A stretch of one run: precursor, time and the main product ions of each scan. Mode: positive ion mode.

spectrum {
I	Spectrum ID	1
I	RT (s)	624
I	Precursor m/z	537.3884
Peak m/z,abundance
129.9879,0.243
158.9610,0.233
165.0855,0.224
197.9740,0.167
200.9515,1.000
226.9472,0.410
242.9206,0.210
243.9391,0.152
265.9621,0.876
266.9606,0.243
268.9594,0.300
291.1902,0.181
294.9371,0.095
336.9239,0.176
340.1727,0.129
352.9017,0.171
362.9204,0.119
376.6898,0.210
388.8492,0.228
399.1634,0.186
399.2350,0.171
403.2334,0.186
433.2866,0.186
443.0512,0.186
453.2086,0.205
469.1711,0.238
477.1624,0.176
526.2264,0.095
534.4101,0.243
534.4531,0.157
534.4991,0.214
535.3138,0.095
535.4286,0.276
535.4658,0.176
}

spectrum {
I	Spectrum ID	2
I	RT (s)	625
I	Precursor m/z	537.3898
Peak m/z,abundance
129.9876,0.250
131.9384,0.229
158.9636,0.293
200.9514,0.871
226.9509,0.685
244.2173,0.211
260.0539,0.263
265.1267,0.194
265.9631,1.000
268.9480,0.164
271.3260,0.164
277.1395,0.155
281.2964,0.233
304.9660,0.198
336.9322,0.198
355.2557,0.164
377.3335,0.155
404.9001,0.207
434.9188,0.168
436.3602,0.164
467.2490,0.164
468.3767,0.181
471.3663,0.215
474.3958,0.211
475.3191,0.190
481.2824,0.185
484.2821,0.276
500.4977,0.177
513.3665,0.190
515.8992,0.177
524.8655,0.173
534.4418,0.237
535.2454,0.280
535.3171,0.328
535.4120,0.198
535.5197,0.384
}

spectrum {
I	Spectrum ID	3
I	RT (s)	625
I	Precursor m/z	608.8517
Peak m/z,abundance
114.1036,0.132
150.1298,0.150
158.9630,0.209
174.9463,0.089
200.9518,1.000
202.9509,0.077
221.1494,0.085
226.9495,0.252
227.9547,0.108
242.9748,0.106
262.2473,0.106
263.2312,0.083
268.9513,0.085
270.9797,0.177
283.2692,0.096
290.2350,0.094
301.1998,0.104
310.9275,0.120
319.2076,0.083
336.9226,0.197
337.9253,0.100
356.2466,0.075
357.1939,0.130
358.3910,0.071
362.9339,0.098
402.2493,0.100
404.9120,0.081
408.0096,0.085
427.1715,0.091
430.9063,0.077
485.3820,0.079
514.9007,0.112
573.4500,0.094
574.4370,0.085
606.5652,0.098
607.3448,0.108
}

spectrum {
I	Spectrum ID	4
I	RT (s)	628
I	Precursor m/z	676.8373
Peak m/z,abundance
158.9665,0.181
200.9502,0.187
226.9523,1.000
265.9634,0.262
306.9328,0.135
333.9525,0.160
334.9461,0.157
336.9244,0.407
337.9283,0.135
350.3141,0.145
362.9226,0.211
362.9492,0.148
401.9233,0.398
403.0521,0.160
404.9115,0.464
405.9167,0.193
406.9590,0.148
408.2791,0.151
430.9047,0.160
433.2023,0.229
447.8635,0.148
459.3457,0.148
469.9308,0.139
472.9039,0.229
472.9665,0.160
477.3736,0.220
515.3074,0.154
569.8290,0.135
576.4469,0.154
583.8674,0.172
599.4355,0.139
606.3693,0.135
607.5018,0.298
631.2902,0.142
656.4631,0.163
674.5007,0.208
}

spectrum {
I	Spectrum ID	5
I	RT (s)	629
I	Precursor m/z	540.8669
Peak m/z,abundance
129.9874,0.155
139.0660,0.055
143.9379,0.134
150.1250,0.057
158.9641,0.117
197.0798,0.119
200.9525,1.000
222.9585,0.121
226.9520,0.098
227.9532,0.096
229.0950,0.049
235.0890,0.104
265.9608,0.089
282.2786,0.083
291.8716,0.091
299.3032,0.146
367.2919,0.100
402.3012,0.081
420.8483,0.102
424.3381,0.081
472.2828,0.091
473.3690,0.096
502.5300,0.085
504.3295,0.093
520.5657,0.074
521.0335,0.074
538.5960,0.068
}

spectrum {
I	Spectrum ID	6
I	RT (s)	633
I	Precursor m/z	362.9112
Peak m/z,abundance
90.9789,0.311
133.1042,0.233
158.9613,1.000
160.1577,0.138
160.9723,0.317
161.0127,0.323
176.9735,0.228
180.9456,0.263
219.1264,0.156
226.9555,0.216
226.9908,0.371
230.0616,0.078
231.0598,0.281
232.0561,0.317
240.0548,0.210
242.0518,0.263
259.1172,0.233
346.1873,0.275
}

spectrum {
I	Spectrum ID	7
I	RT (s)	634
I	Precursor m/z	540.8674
Peak m/z,abundance
123.0388,0.150
129.9865,0.142
135.0006,0.130
140.9615,0.110
158.9625,0.367
200.9523,1.000
202.9818,0.118
226.9505,0.124
227.9724,0.064
242.9310,0.145
257.1539,0.182
265.9630,0.121
294.2013,0.121
338.0156,0.046
371.3185,0.064
379.1947,0.090
407.3619,0.107
481.2073,0.090
506.4493,0.110
537.3903,0.098
538.4426,0.124
539.0154,0.228
539.2372,0.078
539.2927,0.101
}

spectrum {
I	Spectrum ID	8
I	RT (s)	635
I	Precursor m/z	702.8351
Peak m/z,abundance
129.9866,0.057
158.9589,0.058
200.9486,0.067
226.9500,0.711
227.9566,0.050
253.0982,0.046
294.9375,0.108
295.9385,0.054
335.2521,0.047
362.9270,0.419
363.9295,0.064
364.9310,0.053
430.1383,0.048
430.9134,1.000
474.4045,0.058
490.8430,0.043
494.5944,0.052
498.8983,0.064
499.2652,0.059
499.8824,0.046
502.5122,0.044
511.6229,0.068
518.4882,0.071
566.8878,0.131
567.8829,0.044
569.9763,0.049
577.5081,0.064
616.5363,0.048
628.5130,0.048
634.8935,0.045
636.3506,0.044
637.3953,0.044
640.8619,0.046
670.4419,0.066
672.4427,0.044
700.6365,0.050
}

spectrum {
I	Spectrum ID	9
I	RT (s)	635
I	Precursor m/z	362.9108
Peak m/z,abundance
90.9773,0.874
122.9838,0.251
148.1055,0.251
158.9648,1.000
160.9776,0.260
194.1461,0.186
226.9507,0.674
230.0660,0.163
242.0575,0.186
261.1816,0.205
295.0798,0.191
359.7751,0.121
361.2241,0.260
}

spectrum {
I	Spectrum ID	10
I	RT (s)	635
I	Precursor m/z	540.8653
Peak m/z,abundance
129.9884,0.170
130.9846,0.177
136.1107,0.208
137.0527,0.218
158.9631,0.312
173.0693,0.253
197.9721,0.114
200.9499,1.000
201.9514,0.121
224.1547,0.125
226.9458,0.308
243.9499,0.149
251.1232,0.159
257.1320,0.194
263.1311,0.135
265.9633,0.152
266.9836,0.163
268.0741,0.145
268.8469,0.201
274.0373,0.131
281.1363,0.104
336.9341,0.163
341.0967,0.177
362.9188,0.166
366.2362,0.204
379.9127,0.201
472.3737,0.194
476.4266,0.180
497.3726,0.131
498.2829,0.142
502.3962,0.187
502.5122,0.152
514.4673,0.135
538.3744,0.177
538.4115,0.177
538.5776,0.156
}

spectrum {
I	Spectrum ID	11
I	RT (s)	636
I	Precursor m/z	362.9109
Peak m/z,abundance
90.9714,0.148
104.9659,0.202
158.9630,1.000
159.9615,0.181
161.0204,0.243
166.9480,0.095
185.1137,0.169
217.0780,0.193
226.9489,0.160
227.9576,0.140
230.0507,0.181
235.8859,0.086
241.0520,0.189
317.2193,0.222
361.1653,0.152
}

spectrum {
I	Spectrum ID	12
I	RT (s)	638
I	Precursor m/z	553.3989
Peak m/z,abundance
107.9660,0.303
123.0433,0.388
158.9638,0.349
166.0954,0.355
197.9748,0.335
200.9542,0.349
216.9273,0.454
226.9491,0.763
227.9486,0.395
243.9435,0.296
265.1493,0.263
275.8851,0.270
278.2210,0.296
288.2008,0.322
293.2057,0.329
313.1812,0.276
326.1248,0.296
331.2120,0.355
337.2006,0.283
349.1935,0.408
399.2372,0.276
403.3145,1.000
429.3253,0.276
432.3036,0.355
432.3574,0.283
467.8770,0.283
474.3478,0.270
490.4107,0.296
497.2879,0.270
508.4270,0.322
512.4152,0.270
534.2629,0.329
550.2977,0.309
550.6432,0.355
551.3442,0.460
551.4067,0.789
}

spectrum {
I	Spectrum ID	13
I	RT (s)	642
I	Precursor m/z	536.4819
Peak m/z,abundance
44.9141,0.044
105.0679,0.043
107.0878,0.039
110.0605,0.032
119.0833,0.040
129.9833,0.040
133.0975,0.081
134.1074,0.032
135.1164,0.032
158.9649,0.093
166.1544,0.044
175.9664,0.044
182.8973,0.038
192.1849,0.038
196.1114,0.032
197.9768,0.059
226.9469,0.048
233.0397,0.038
234.2200,0.035
239.2294,0.032
245.2198,0.070
250.2512,0.099
251.2520,0.066
256.2632,0.054
261.2394,0.039
262.2513,1.000
263.2557,0.281
264.2556,0.031
265.9607,0.031
280.2648,0.295
281.2639,0.091
282.2599,0.032
334.3087,0.034
343.1359,0.039
351.1487,0.044
534.3458,0.034
}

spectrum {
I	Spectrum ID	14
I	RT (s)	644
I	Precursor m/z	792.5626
Peak m/z,abundance
150.1324,0.338
158.9607,0.309
184.0718,0.705
226.9459,1.000
294.9394,0.345
301.1310,0.324
310.8891,0.453
318.2095,0.410
336.9207,0.748
362.9310,0.540
364.9427,0.403
380.9493,0.302
401.9384,0.324
404.9204,0.309
409.1725,0.324
420.8895,0.468
452.9194,0.367
454.9971,0.302
468.1618,0.302
469.9339,0.338
472.8802,0.331
494.6028,0.396
508.5892,0.489
535.3728,0.309
549.4351,0.403
552.2283,0.331
559.5576,0.453
561.4413,0.655
562.4492,0.525
564.4595,0.655
569.2072,0.396
634.8558,0.324
725.5021,0.331
789.5580,0.309
790.5883,0.316
790.6328,0.388
}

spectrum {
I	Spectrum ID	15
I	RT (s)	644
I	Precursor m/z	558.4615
Peak m/z,abundance
90.9773,0.465
116.0507,0.528
150.1250,0.370
158.9644,1.000
187.1448,0.362
191.0611,0.417
197.0743,0.331
197.9722,0.449
200.9524,0.378
216.9239,0.906
217.1282,0.276
218.9159,0.315
226.9520,0.630
229.0108,0.528
251.1297,0.472
265.9571,0.346
273.7574,0.276
314.0411,0.465
329.1511,0.315
342.9040,0.378
366.8918,0.339
444.3538,0.268
448.9383,0.291
499.3054,0.433
505.0183,0.402
513.3577,0.378
519.4968,0.362
540.4731,0.638
541.4668,0.488
548.3672,0.354
555.4241,0.693
555.5724,0.299
556.4077,0.299
556.4641,0.323
}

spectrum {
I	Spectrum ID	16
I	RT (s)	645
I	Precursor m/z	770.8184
Peak m/z,abundance
120.9859,0.079
142.9369,0.069
158.9586,0.065
184.0738,0.082
226.9523,1.000
227.9519,0.076
228.9524,0.152
257.2470,0.068
259.2267,0.065
276.2801,0.075
294.9425,0.129
330.0978,0.068
336.9269,0.073
347.2590,0.076
362.9234,0.388
363.0659,0.063
363.9303,0.077
369.1749,0.080
401.9343,0.091
403.2841,0.063
415.3063,0.070
430.9134,0.583
431.9017,0.077
437.8750,0.066
494.5806,0.072
496.9291,0.076
566.8868,0.136
592.8513,0.079
595.3979,0.066
637.4559,0.070
671.4868,0.068
702.8813,0.070
709.5148,0.068
733.5057,0.063
767.5500,0.080
767.7950,0.068
}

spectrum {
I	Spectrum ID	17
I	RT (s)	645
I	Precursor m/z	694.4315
Peak m/z,abundance
158.9668,0.217
176.0089,0.348
200.9494,0.581
216.9215,0.393
217.9207,0.210
226.9500,0.937
228.9686,0.169
243.9438,0.150
284.9138,0.187
285.1079,0.161
286.9018,0.180
292.2220,0.214
336.9333,0.206
337.1680,0.281
352.8990,0.176
354.8940,0.191
364.9464,0.187
393.2794,0.165
414.8603,0.183
420.8976,0.161
446.8955,0.157
479.3330,0.247
495.5725,0.195
498.9008,0.180
537.9130,0.161
542.8678,0.176
546.3883,0.161
557.4410,0.273
558.3200,0.176
558.4791,1.000
559.4830,0.416
560.4943,0.172
585.8650,0.255
598.8605,0.206
623.4571,0.169
691.8619,0.169
}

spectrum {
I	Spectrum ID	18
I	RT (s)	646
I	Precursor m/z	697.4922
Peak m/z,abundance
150.1272,0.462
158.9612,1.000
176.0033,0.431
198.1623,0.339
200.9484,0.385
216.9196,0.400
223.0533,0.339
226.9475,0.754
227.9605,0.392
294.9461,0.415
341.1809,0.431
352.8811,0.508
355.9196,0.431
359.8766,0.585
362.9255,0.408
379.1213,0.423
430.9172,0.715
432.3613,0.431
434.8810,0.423
472.9012,0.346
493.1202,0.408
494.3850,0.392
494.4248,0.331
497.5584,0.377
517.2104,0.392
526.4528,0.392
531.3731,0.408
539.0574,0.546
556.8763,0.392
558.4809,0.808
559.4763,0.623
629.4934,0.400
630.5295,0.415
694.3918,0.354
694.4964,0.331
695.4119,0.408
}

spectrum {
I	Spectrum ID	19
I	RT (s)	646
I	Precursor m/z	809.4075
Peak m/z,abundance
150.1295,0.175
158.9598,0.166
197.9775,0.153
216.9226,0.150
226.9492,1.000
242.0169,0.147
265.9688,0.205
269.1044,0.156
270.9816,0.202
296.1505,0.150
298.9139,0.181
329.1830,0.153
333.9630,0.202
336.9322,0.389
371.2651,0.178
401.9321,0.282
404.9100,0.147
405.2962,0.205
428.9045,0.147
430.9126,0.512
472.8882,0.258
494.5842,0.156
530.8411,0.187
566.9009,0.178
591.4846,0.147
593.4028,0.156
622.4449,0.147
650.8652,0.187
671.4721,0.175
676.4268,0.190
676.9756,0.144
682.7823,0.147
709.5349,0.169
740.5120,0.156
762.9871,0.163
807.4996,0.144
}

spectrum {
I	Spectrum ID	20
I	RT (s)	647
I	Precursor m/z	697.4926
Peak m/z,abundance
135.0031,0.415
158.9640,0.378
161.9283,0.341
200.9530,0.563
218.9204,0.689
226.9526,1.000
227.9576,0.326
233.0093,0.378
242.9250,0.408
244.9143,0.326
295.1855,0.430
321.2730,0.333
336.9301,0.348
341.2582,0.370
362.9261,0.607
381.8699,0.393
396.8429,0.370
404.9038,0.319
426.1353,0.333
430.9143,0.437
434.8977,0.563
444.3280,0.393
452.7451,0.326
495.5452,0.311
498.9135,0.400
523.3935,0.541
558.4769,0.674
559.4578,0.422
561.4932,0.326
583.2755,0.370
608.3109,0.437
633.4767,0.370
693.4376,0.452
694.3948,0.504
694.4372,0.348
695.4219,0.563
}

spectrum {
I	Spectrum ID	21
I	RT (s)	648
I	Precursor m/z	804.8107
Peak m/z,abundance
90.9790,0.153
129.9865,0.145
158.9641,0.217
190.0334,0.147
220.2150,0.161
226.9508,1.000
236.1611,0.115
270.9784,0.225
284.9127,0.107
310.9097,0.113
348.1938,0.185
348.2643,0.145
362.9246,0.214
404.9078,0.107
429.3293,0.118
430.9245,0.214
432.9214,0.166
444.2357,0.107
446.8626,0.139
464.8684,0.137
469.9369,0.145
498.8927,0.182
529.8833,0.172
530.8550,0.137
543.4236,0.139
556.8577,0.177
600.8875,0.110
634.8858,0.142
636.9024,0.126
702.8502,0.115
702.8924,0.121
759.2922,0.110
770.8460,0.110
771.8625,0.153
800.5280,0.126
801.5250,0.110
}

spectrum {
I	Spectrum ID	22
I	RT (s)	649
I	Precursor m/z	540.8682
Peak m/z,abundance
58.9386,0.067
106.9637,0.206
129.9927,0.228
135.0052,0.172
158.9658,0.483
176.1413,0.139
197.9726,0.146
200.8645,0.086
200.9513,1.000
201.9535,0.187
226.9514,0.491
227.8532,0.082
242.9413,0.183
243.9474,0.154
267.1046,0.131
294.9370,0.139
301.2110,0.154
310.9107,0.109
313.2663,0.187
336.9239,0.127
357.2061,0.165
375.9402,0.195
514.8840,0.142
537.6002,0.150
539.3182,0.139
539.3597,0.150
}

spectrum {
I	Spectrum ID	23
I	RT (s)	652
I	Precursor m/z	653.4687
Peak m/z,abundance
122.0986,0.210
138.0615,0.147
158.9632,0.174
175.9539,0.190
216.9206,0.200
226.9524,1.000
227.9556,0.131
257.2446,0.200
265.9644,0.338
268.9424,0.177
281.9353,0.154
294.9406,0.147
310.9191,0.170
311.1321,0.193
320.2656,0.200
336.9211,0.249
362.9308,0.154
370.1614,0.151
395.1614,0.154
401.9474,0.131
404.9159,0.167
425.8783,0.167
430.9120,0.131
434.8871,0.170
462.8815,0.128
536.8672,0.144
543.4770,0.141
553.5026,0.164
558.3263,0.220
581.8849,0.154
583.4846,0.295
585.4139,0.138
586.5220,0.134
587.1777,0.174
650.4875,0.170
651.4705,0.226
}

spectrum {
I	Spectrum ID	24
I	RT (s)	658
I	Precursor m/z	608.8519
Peak m/z,abundance
107.9688,0.134
155.1094,0.165
158.9650,0.230
200.9519,1.000
226.9528,0.264
242.9254,0.152
243.9422,0.171
253.1569,0.180
265.9640,0.401
266.0074,0.158
266.9631,0.165
267.9683,0.130
268.9400,0.130
270.9771,0.140
336.9282,0.662
337.9417,0.220
338.9521,0.146
339.2379,0.146
362.9194,0.264
375.9533,0.137
379.9229,0.146
402.9308,0.171
404.9139,0.413
406.4901,0.134
430.9037,0.155
449.3290,0.183
469.3667,0.155
472.9121,0.211
509.5037,0.130
525.1107,0.137
563.2578,0.193
571.0448,0.140
572.4820,0.140
583.8923,0.152
605.4179,0.158
606.4937,0.171
}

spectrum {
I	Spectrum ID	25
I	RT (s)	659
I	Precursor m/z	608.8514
Peak m/z,abundance
129.9853,0.129
174.9451,0.129
197.0814,0.104
200.9516,0.571
201.9501,0.162
226.9527,0.629
243.9425,0.104
265.9612,0.217
290.1526,0.121
295.9374,0.154
311.9449,0.113
330.1689,0.126
333.9696,0.107
334.2425,0.148
336.9288,1.000
338.9306,0.148
338.9636,0.159
381.3834,0.124
386.1906,0.110
401.9652,0.126
403.0113,0.184
403.8788,0.115
404.9208,0.517
408.0249,0.137
420.8966,0.159
430.8990,0.115
439.1535,0.104
446.8777,0.104
469.9323,0.107
470.9079,0.154
472.8819,0.118
472.9117,0.137
473.3078,0.132
566.9013,0.121
567.3041,0.113
576.9007,0.115
}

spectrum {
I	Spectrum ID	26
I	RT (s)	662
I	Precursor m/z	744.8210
Peak m/z,abundance
107.9855,0.177
158.9615,0.173
205.0475,0.195
226.9534,0.496
242.9240,0.188
265.9594,0.342
284.9050,0.177
294.9453,0.217
297.1231,0.210
336.9267,0.279
336.9659,0.268
338.2238,0.254
352.9178,0.158
362.9301,0.334
401.9413,0.217
404.9189,1.000
405.9090,0.169
430.9675,0.191
469.9255,0.349
471.9275,0.158
472.8972,0.173
473.9154,0.217
495.5627,0.221
498.8810,0.158
500.9023,0.162
539.2840,0.210
540.8821,0.743
541.9077,0.195
542.9017,0.195
544.2823,0.191
608.8866,0.180
614.5709,0.165
678.4352,0.397
742.4803,0.162
742.5834,0.177
744.8248,0.169
}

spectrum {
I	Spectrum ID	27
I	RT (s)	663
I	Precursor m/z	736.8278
Peak m/z,abundance
158.9633,0.189
226.9528,1.000
270.9738,0.158
294.9415,0.192
320.2559,0.178
362.9284,0.151
362.9855,0.165
364.9371,0.199
381.2701,0.131
430.9111,0.606
431.9135,0.189
431.9714,0.185
444.9396,0.138
447.8999,0.219
451.3181,0.151
469.9364,0.168
498.8939,0.155
498.9526,0.131
498.9837,0.138
516.3953,0.209
533.5032,0.151
535.4633,0.209
566.8899,0.212
582.8701,0.131
597.3843,0.135
598.4404,0.155
598.8348,0.212
634.8814,0.148
665.4363,0.162
670.4357,0.145
691.5362,0.155
703.8580,0.185
724.8094,0.232
734.5286,0.165
734.9875,0.168
735.3275,0.141
}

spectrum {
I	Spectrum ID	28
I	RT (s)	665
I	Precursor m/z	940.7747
Peak m/z,abundance
158.9594,0.183
217.0788,0.153
226.9505,0.600
242.9228,0.197
293.9911,0.160
294.9391,0.187
336.9021,0.140
362.9351,0.380
375.9403,0.157
382.3148,0.197
401.9631,0.160
430.9188,0.143
460.8368,0.173
498.8982,0.187
541.9003,0.170
566.9020,0.200
567.9034,0.133
605.9152,0.160
621.1968,0.137
634.8973,0.130
649.4570,0.163
654.9564,0.140
668.8678,0.140
676.8488,0.137
703.9083,0.140
746.3264,0.203
802.8130,0.150
806.6068,1.000
807.6099,0.543
808.6362,0.143
808.8014,0.163
812.8589,0.157
830.9911,0.137
847.6074,0.190
906.8200,0.147
937.6177,0.157
}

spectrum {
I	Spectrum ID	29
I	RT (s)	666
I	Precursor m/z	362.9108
Peak m/z,abundance
90.9751,0.295
136.1080,0.196
158.9647,1.000
184.8832,0.201
194.1123,0.156
226.9492,0.397
228.9558,0.174
230.0638,0.165
231.0686,0.223
232.0529,0.188
240.0515,0.107
269.3065,0.147
295.0961,0.210
320.2031,0.201
}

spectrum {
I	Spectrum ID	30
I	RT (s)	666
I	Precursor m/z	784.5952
Peak m/z,abundance
120.0918,0.201
135.1220,0.164
158.9596,0.158
174.9538,0.169
176.0822,0.150
184.0764,0.172
195.0089,0.198
226.9510,0.470
259.2369,0.375
276.2706,0.865
278.2588,0.156
278.2776,0.172
294.2744,0.612
310.3034,0.148
328.3183,0.470
339.2971,0.174
362.9315,0.385
366.3338,0.201
378.9037,0.161
379.9229,0.248
394.3617,0.161
424.3731,0.425
425.3883,0.251
430.9199,0.169
443.9095,0.145
515.9024,0.145
574.5657,0.182
575.5742,0.169
586.5538,0.960
587.5552,0.293
588.5553,0.195
604.5598,1.000
605.5697,0.354
766.6163,0.211
768.5961,0.169
782.5647,0.156
}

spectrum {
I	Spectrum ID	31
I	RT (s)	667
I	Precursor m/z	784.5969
Peak m/z,abundance
129.9861,0.243
147.1160,0.306
158.9603,0.549
165.1703,0.201
177.1612,0.181
200.9480,0.288
226.9531,0.316
242.9316,0.229
259.2368,0.236
261.2612,0.181
276.2653,0.833
277.2660,0.274
328.3178,0.302
329.3232,0.306
336.9307,0.264
375.9337,0.177
379.9028,0.215
385.3498,0.184
424.3762,0.479
425.3811,0.337
430.9317,0.201
457.3416,0.170
511.9318,0.288
563.4661,0.174
575.5613,0.181
586.5509,1.000
587.5682,0.861
588.5657,0.323
604.5684,0.236
605.5611,0.618
606.5792,0.208
715.3818,0.174
766.6056,0.302
766.6188,0.420
766.7667,0.188
782.1244,0.188
}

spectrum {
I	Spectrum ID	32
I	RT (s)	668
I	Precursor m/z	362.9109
Peak m/z,abundance
90.9763,0.202
121.1143,0.162
134.0975,0.110
158.9630,1.000
226.9494,0.297
229.0787,0.095
230.0569,0.131
231.0498,0.107
232.0522,0.089
240.0600,0.153
246.0887,0.119
326.2813,0.052
344.2225,0.116
345.2054,0.141
}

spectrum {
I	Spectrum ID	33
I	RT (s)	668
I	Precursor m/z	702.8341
Peak m/z,abundance
158.9648,0.177
200.9576,0.042
226.9494,1.000
227.9548,0.085
228.9585,0.037
235.1335,0.025
270.9739,0.025
294.9345,0.093
296.9957,0.042
297.9293,0.027
304.9678,0.022
359.1467,0.031
362.9229,0.230
363.9336,0.048
370.9797,0.025
420.8950,0.023
421.2095,0.033
424.7787,0.022
430.9101,0.083
431.9059,0.034
432.9141,0.037
434.8915,0.026
434.9205,0.026
435.1738,0.022
437.1605,0.031
447.3851,0.024
461.2517,0.029
497.2101,0.025
498.9099,0.028
498.9645,0.025
499.9074,0.028
573.3277,0.030
578.5289,0.025
606.4612,0.036
699.5847,0.022
702.8311,0.029
}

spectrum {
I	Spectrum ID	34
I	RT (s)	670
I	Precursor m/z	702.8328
Peak m/z,abundance
90.9728,0.041
129.9902,0.066
158.9629,0.133
226.9494,1.000
227.9542,0.096
228.9555,0.053
294.9384,0.166
295.9331,0.038
319.1450,0.043
325.1531,0.050
361.9123,0.038
362.9241,0.385
363.9254,0.074
364.9282,0.035
375.9406,0.043
381.3156,0.041
391.9003,0.044
430.9059,0.179
450.2220,0.047
451.2318,0.043
498.9087,0.038
504.3887,0.040
505.8603,0.044
560.4199,0.048
564.4269,0.040
566.8886,0.048
567.2721,0.034
589.4355,0.039
602.3434,0.044
603.4380,0.035
615.4404,0.038
671.4012,0.053
687.6024,0.051
699.3733,0.036
699.6257,0.039
700.5422,0.036
}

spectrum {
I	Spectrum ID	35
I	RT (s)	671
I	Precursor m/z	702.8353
Peak m/z,abundance
150.0628,0.036
158.8032,0.044
158.9633,0.065
161.0128,0.030
161.0911,0.028
169.0839,0.032
225.9816,0.030
226.9501,1.000
227.9528,0.094
239.0969,0.034
281.1492,0.054
291.1916,0.036
294.9392,0.108
296.9387,0.034
296.9867,0.028
336.9263,0.030
348.1713,0.026
360.9911,0.036
362.9252,0.343
366.8796,0.031
419.8807,0.030
430.6538,0.038
430.9125,0.050
472.9131,0.037
490.8424,0.026
498.8999,0.087
506.4182,0.028
526.4116,0.030
548.1751,0.026
559.4811,0.034
561.4929,0.027
603.4595,0.029
604.4684,0.040
605.4327,0.026
626.2639,0.032
700.5144,0.032
}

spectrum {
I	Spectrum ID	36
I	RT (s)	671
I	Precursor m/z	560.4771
Peak m/z,abundance
110.8887,0.246
158.9612,0.409
175.0751,0.327
177.0848,0.455
216.9215,0.818
218.9203,1.000
218.9821,0.373
226.9486,0.591
226.9850,0.391
227.9485,0.318
274.9932,0.200
280.8756,0.455
346.4059,0.337
352.8773,0.264
357.1671,0.455
358.0854,0.473
358.1683,0.600
378.9159,0.491
439.7752,0.200
446.9157,0.246
459.3877,0.346
491.4157,0.246
495.1817,0.164
496.1964,0.155
496.4092,0.264
497.2787,0.173
497.3275,0.155
497.4873,0.236
516.3055,0.400
542.4959,0.509
545.5038,0.273
553.8793,0.291
555.0836,0.455
557.4211,0.327
558.4929,0.591
}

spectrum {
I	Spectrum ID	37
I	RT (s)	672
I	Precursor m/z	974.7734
Peak m/z,abundance
112.1328,0.124
158.9637,0.114
226.9478,0.487
227.9545,0.249
242.9280,0.140
253.0915,0.159
289.0729,0.119
294.9317,0.100
336.9272,0.128
362.9253,0.399
430.9119,1.000
431.9182,0.104
432.9347,0.126
437.8575,0.124
498.8949,0.283
499.8976,0.126
500.9004,0.109
502.8640,0.119
516.0839,0.116
560.5064,0.140
560.8423,0.119
561.5024,0.097
566.8840,0.553
587.2665,0.116
634.8782,0.392
637.8869,0.119
649.5102,0.126
674.8954,0.145
702.8631,0.451
759.5496,0.145
770.8507,0.252
771.8387,0.131
903.6368,0.102
906.7264,0.097
907.8114,0.100
970.6052,0.119
}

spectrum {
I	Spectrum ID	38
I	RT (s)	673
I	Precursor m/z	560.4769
Peak m/z,abundance
97.1001,0.488
129.9935,0.520
158.9687,0.784
200.9573,0.248
218.0853,0.344
218.9175,0.384
226.9520,1.000
229.9576,0.320
235.1380,0.384
248.1269,0.312
286.9188,0.328
294.9331,0.360
342.6610,0.256
354.9110,0.424
357.1566,0.296
362.9343,0.408
404.9045,0.272
431.3531,0.384
445.9748,0.264
450.3776,0.384
501.3311,0.304
516.1937,0.408
554.6583,0.152
557.3285,0.504
557.4660,0.240
558.4587,0.344
558.8329,0.520
}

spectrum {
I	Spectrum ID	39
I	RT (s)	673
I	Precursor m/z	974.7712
Peak m/z,abundance
216.9143,0.134
226.9521,1.000
229.0380,0.124
259.9098,0.129
262.9313,0.129
265.9734,0.175
294.9364,0.142
311.0541,0.156
362.9232,0.586
363.9398,0.148
379.9208,0.140
401.9505,0.134
430.9116,0.548
431.9113,0.167
498.8962,0.624
498.9677,0.153
532.2875,0.140
560.4949,0.132
561.4943,0.137
566.8884,0.726
567.9214,0.177
568.8968,0.132
583.8967,0.126
634.8746,0.229
635.8890,0.172
702.8599,0.401
703.8490,0.153
703.8965,0.167
770.8500,0.199
812.4887,0.137
838.8729,0.148
910.8082,0.145
928.4792,0.126
937.5002,0.124
965.8206,0.142
970.9857,0.140
}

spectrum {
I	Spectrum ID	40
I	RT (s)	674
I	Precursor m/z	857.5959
Peak m/z,abundance
135.0029,0.221
200.9482,0.297
226.9498,1.000
243.9494,0.292
265.9610,0.279
283.0175,0.239
294.9354,0.203
309.0592,0.257
310.9247,0.279
336.9248,0.235
337.9387,0.248
362.9340,0.372
379.9221,0.363
391.1775,0.208
392.2962,0.203
430.9196,0.203
433.2593,0.203
446.8872,0.217
447.8979,0.367
472.8918,0.288
477.1382,0.235
498.3751,0.248
498.8976,0.257
555.4631,0.203
566.8672,0.226
566.9335,0.292
605.8947,0.243
606.3630,0.203
608.8845,0.310
634.8771,0.310
663.2865,0.257
702.8638,0.270
744.8525,0.292
791.6437,0.212
839.5917,0.203
855.0242,0.248
}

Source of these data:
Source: Acropora yongei
Mass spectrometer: maXis
This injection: method: C18 UPLC, positive ESI, maXis Q-TOF; extract: 70% methanol; material: coral tissue extract
Data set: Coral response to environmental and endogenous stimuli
